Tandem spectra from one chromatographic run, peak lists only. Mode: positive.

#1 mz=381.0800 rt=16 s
mz,intensity
381.0826,51
379.1225,100
219.0288,6
217.0697,8
203.0533,25
156.0417,5
140.0694,12
118.0857,7
114.8983,5
112.8940,7

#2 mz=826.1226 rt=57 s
mz,intensity
623.0308,11
622.0281,100
205.0973,15
203.0528,5
188.0707,27

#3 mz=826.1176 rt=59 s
mz,intensity
623.0331,15
622.0283,100
205.0981,14
203.0516,5
188.0710,25

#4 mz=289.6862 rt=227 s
mz,intensity
205.1074,6
204.1008,60
148.0444,5
147.0435,100
119.0485,14
112.1126,5
110.0713,26

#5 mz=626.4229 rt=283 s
mz,intensity
626.4264,15
624.0318,29
623.0320,100
541.0114,11
298.2126,4

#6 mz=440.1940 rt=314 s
mz,intensity
351.0865,14
325.1092,7
308.0644,13
178.0602,9
177.0549,100
149.0612,8
146.0283,4
145.0285,46

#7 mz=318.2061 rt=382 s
mz,intensity
195.0858,12
194.0806,100
178.0572,5
177.0527,39
149.0598,12
93.0681,4

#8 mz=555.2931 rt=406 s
mz,intensity
473.1983,6
393.2374,5
314.2766,9
313.2743,46
239.2370,12
184.0730,43
155.0096,100
104.1080,10
98.9836,8
85.1023,5

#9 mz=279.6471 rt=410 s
mz,intensity
216.9795,40
198.9669,16
190.9625,14
184.0727,100
180.9574,16
172.9527,18
154.9423,20
130.9984,14
112.9926,14
104.1066,38

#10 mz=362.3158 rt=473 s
mz,intensity
362.3177,100
292.2980,6
139.0728,17
138.0659,5
126.0649,12

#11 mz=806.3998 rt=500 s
mz,intensity
806.3997,100
646.3073,3
245.1376,3
244.1348,5
184.0723,25

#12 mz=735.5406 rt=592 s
mz,intensity
733.5646,9
596.4741,13
595.4730,24
185.0748,13
184.0732,100
175.1323,14
166.1318,7
157.1192,12
117.0897,15
108.0844,16

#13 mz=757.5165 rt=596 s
mz,intensity
757.5178,12
185.0763,5
184.0734,100

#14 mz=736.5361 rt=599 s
mz,intensity
736.5339,100
734.5662,2
733.5547,2
597.4872,1
596.4820,1
595.4822,1
593.5087,1
185.0762,1
184.0751,10

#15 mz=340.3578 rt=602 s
mz,intensity
340.3563,100
338.3439,23
264.2683,7
184.0721,11
88.0763,9

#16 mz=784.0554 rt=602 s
mz,intensity
185.0758,8
184.0732,100

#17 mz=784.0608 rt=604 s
mz,intensity
185.0772,5
184.0730,100

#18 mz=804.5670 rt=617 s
mz,intensity
795.5453,25
621.4178,30
563.3752,41
505.3314,50
447.2928,62
389.2504,45
233.1755,30
184.0731,100
175.1333,37
117.0904,47

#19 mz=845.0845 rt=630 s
mz,intensity
845.0827,100
679.4616,6
621.4151,5
563.3732,5
505.3353,5
447.2986,4
389.2508,4
307.2637,4
186.1240,4
184.0728,20

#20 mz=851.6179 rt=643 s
mz,intensity
307.2621,13
233.1761,7
184.0738,100
175.1333,13
157.1220,4
137.1055,4
117.0893,13
115.0758,6
108.0855,15
99.0812,6

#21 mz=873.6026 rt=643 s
mz,intensity
873.6005,100
679.4582,9
621.4218,8
575.5056,23
505.3359,7
447.2913,8
307.2626,7
184.0726,29
175.1325,6
157.1024,6

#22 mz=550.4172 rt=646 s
mz,intensity
548.0523,83
494.0064,100
262.2527,31
173.1305,67
157.0985,32
145.1018,63
133.1015,40
131.0865,39

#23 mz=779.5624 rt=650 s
mz,intensity
777.5405,33
776.5377,100
775.5345,26
498.3151,5
497.3106,8
337.2733,4
184.0731,52

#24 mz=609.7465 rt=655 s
mz,intensity
609.7448,100
505.3377,6
496.3340,3
467.3075,4
447.2954,8
389.2513,9
380.2452,5
371.2384,4
342.2277,5
117.0906,6

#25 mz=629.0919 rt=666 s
mz,intensity
629.0936,100
621.4153,5
563.3823,5
505.3372,5
496.3306,4
467.3109,4
447.2910,7
409.2626,5
389.2512,5
380.2454,4

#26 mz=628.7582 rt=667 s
mz,intensity
628.7595,100
621.4166,6
563.3818,6
505.3344,6
467.3118,5
447.2932,7
438.2930,4
409.2670,5
389.2480,5
380.2449,6

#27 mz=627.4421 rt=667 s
mz,intensity
625.0335,14
624.0335,100
621.4218,15
563.3853,10
505.3355,15
447.2939,21
438.2839,10
409.2667,14
389.2523,14
380.2459,9

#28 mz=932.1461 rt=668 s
mz,intensity
932.1467,100
795.5421,5
737.4977,8
679.4572,6
621.4162,6
563.3738,6
505.3333,6
447.2948,6
389.2533,5
307.2621,7

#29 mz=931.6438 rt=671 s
mz,intensity
931.6436,100
795.5385,6
762.4963,5
737.5049,5
679.4604,6
621.4217,5
505.3334,6
307.2638,17
157.1043,6
117.0911,5

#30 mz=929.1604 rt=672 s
mz,intensity
762.5024,36
737.5032,21
679.4659,28
621.4169,21
563.3743,35
447.2905,28
308.2645,26
307.2637,100
175.1353,22
117.0915,26

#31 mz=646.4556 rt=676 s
mz,intensity
621.4183,95
563.3769,80
505.3389,54
467.3108,69
447.2900,100
438.2843,67
389.2517,74
380.2506,56
313.1993,48
175.1325,46

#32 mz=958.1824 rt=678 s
mz,intensity
956.6683,24
795.5499,33
737.5049,39
679.4575,30
563.3773,22
505.3343,28
308.2662,24
307.2638,100
186.1243,28
117.0900,27

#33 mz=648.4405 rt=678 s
mz,intensity
648.4406,100
621.4158,6
563.3770,6
505.3318,4
496.3227,5
467.3085,5
447.2921,4
438.2866,6
409.2662,5
389.2544,8

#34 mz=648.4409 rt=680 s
mz,intensity
648.4407,100
621.4191,5
563.3783,5
505.3362,5
496.3305,3
467.3099,4
447.2914,6
438.2899,4
409.2688,5
389.2504,4

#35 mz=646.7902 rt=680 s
mz,intensity
621.4221,87
563.3773,63
505.3331,79
496.3313,49
447.2916,100
438.2885,70
409.2695,73
389.2510,65
380.2450,68
117.0916,60

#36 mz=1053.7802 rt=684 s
mz,intensity
1053.7899,32
919.5948,5
309.2731,7
308.2661,20
307.2630,100
281.2487,4
263.2354,13
245.2257,9
195.1229,6
133.0867,8

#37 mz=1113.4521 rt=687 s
mz,intensity
1113.4482,31
309.2751,10
308.2665,29
307.2636,100
263.2369,13
245.2239,11
239.1506,6
195.1219,4
133.0854,9

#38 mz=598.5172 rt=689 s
mz,intensity
598.5181,100
597.2853,7

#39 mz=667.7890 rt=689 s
mz,intensity
667.7865,100
621.4167,6
525.3494,5
505.3332,7
496.3316,6
467.3091,6
447.2966,7
438.2888,9
409.2621,5
313.1990,5

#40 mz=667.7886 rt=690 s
mz,intensity
667.7885,100
621.4189,7
563.3813,6
505.3385,6
467.3095,7
447.2890,6
438.2877,7
389.2516,7
380.2451,6
117.0906,6

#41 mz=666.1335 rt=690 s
mz,intensity
621.4207,62
563.3755,52
505.3405,83
496.3304,58
467.3126,48
447.2897,100
438.2889,70
409.2637,58
389.2514,53
117.0915,37

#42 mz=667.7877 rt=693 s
mz,intensity
667.7885,100
621.4202,4
563.3735,5
505.3349,5
496.3304,5
467.3102,3
447.2935,6
438.2891,6
409.2648,6
389.2518,6

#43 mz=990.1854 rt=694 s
mz,intensity
990.1890,100
988.2347,5
853.5834,5
795.5498,6
737.5042,7
679.4577,6
621.4185,5
563.3795,7
307.2638,14
175.1331,5

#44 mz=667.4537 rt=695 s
mz,intensity
667.4531,100
621.4204,5
563.3768,5
505.3379,6
467.3064,6
447.2945,7
438.2908,5
409.2668,6
389.2506,5
380.2464,4

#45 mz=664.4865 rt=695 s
mz,intensity
621.4190,61
563.3784,47
505.3351,68
467.3091,72
447.2940,75
438.2867,95
409.2682,100
389.2534,69
380.2448,54
117.0913,46

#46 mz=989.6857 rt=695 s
mz,intensity
989.6855,100
987.2094,5
986.3606,6
986.0281,5
737.5037,7
679.4606,5
621.4150,5
505.3354,6
307.2627,16
186.1239,5

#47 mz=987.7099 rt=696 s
mz,intensity
986.0277,58
985.6872,42
985.3599,49
795.5465,41
737.4956,45
679.4572,49
621.4214,42
447.2919,38
307.2628,100
117.0907,39

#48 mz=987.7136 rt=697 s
mz,intensity
987.7063,37
986.0279,50
985.6918,42
985.3588,38
795.5463,36
737.5063,44
621.4192,36
505.3367,40
307.2634,100
117.0893,39

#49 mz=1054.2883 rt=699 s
mz,intensity
1054.2894,53
1052.7280,5
920.5944,5
919.5955,5
309.2716,6
308.2657,23
307.2629,100
263.2371,14
245.2232,7
89.0605,6

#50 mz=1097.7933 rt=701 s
mz,intensity
1044.6648,4
308.2657,31
307.2628,100
263.2370,16
245.2298,8
195.1233,4
177.1112,5
133.0860,10
89.0603,5

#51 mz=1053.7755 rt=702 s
mz,intensity
1053.7776,32
919.5943,9
309.2753,9
308.2664,23
307.2635,100
263.2350,27
245.2253,8
239.1481,6
177.1100,7
133.0904,7

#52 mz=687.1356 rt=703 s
mz,intensity
687.1375,100
685.4464,9
667.7962,7
667.4465,5
563.3740,6
496.3316,5
447.2939,5
389.2528,5
174.0724,5
117.0929,7

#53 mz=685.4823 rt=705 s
mz,intensity
679.4644,51
621.4209,68
525.3517,53
505.3399,47
467.3102,68
447.2937,99
438.2894,74
409.2645,100
389.2474,75
380.2453,79

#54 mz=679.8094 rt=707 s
mz,intensity
664.4571,29
663.4544,61
608.3964,30
607.3922,81
552.3319,32
551.3271,100
496.2687,21
495.2656,66
467.3102,21
438.2853,17

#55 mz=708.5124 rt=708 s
mz,intensity
687.1353,13
686.8015,11
664.4553,41
663.4543,71
608.3943,41
607.3914,100
552.3360,37
551.3304,72
496.2712,17
495.2682,64

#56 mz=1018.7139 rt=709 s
mz,intensity
1018.7053,100
1016.7274,9
1016.0553,12
1015.7166,24
1015.3793,18
1015.0577,18
737.5020,10
621.4200,8
308.2638,12
307.2620,41

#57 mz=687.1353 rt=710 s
mz,intensity
687.1361,100
685.4357,16
621.4169,4
496.3302,5
467.3102,5
447.2935,6
438.2877,6
409.2660,7
389.2486,5
380.2455,4

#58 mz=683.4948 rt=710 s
mz,intensity
679.4615,70
621.4159,63
563.3778,67
505.3330,58
496.3298,91
467.3102,100
447.2950,84
438.2884,74
409.2686,81
380.2453,79

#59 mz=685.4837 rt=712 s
mz,intensity
679.4610,89
621.4161,74
563.3774,76
505.3361,71
496.3306,70
467.3098,71
447.2960,100
438.2880,76
409.2677,88
389.2527,77

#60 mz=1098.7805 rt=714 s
mz,intensity
1098.7798,64
1019.2052,8
1018.7138,6
308.2670,19
307.2628,100
263.2368,16
245.2256,12
195.1207,6
177.1105,5
133.0848,9

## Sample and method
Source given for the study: food metagenome
Acquired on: maXis
This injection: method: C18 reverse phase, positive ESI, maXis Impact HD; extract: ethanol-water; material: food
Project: GFOP - Food - Plate1-26;28
Tags: Food, Global FoodOmics, GFOP, Beverage
Accession: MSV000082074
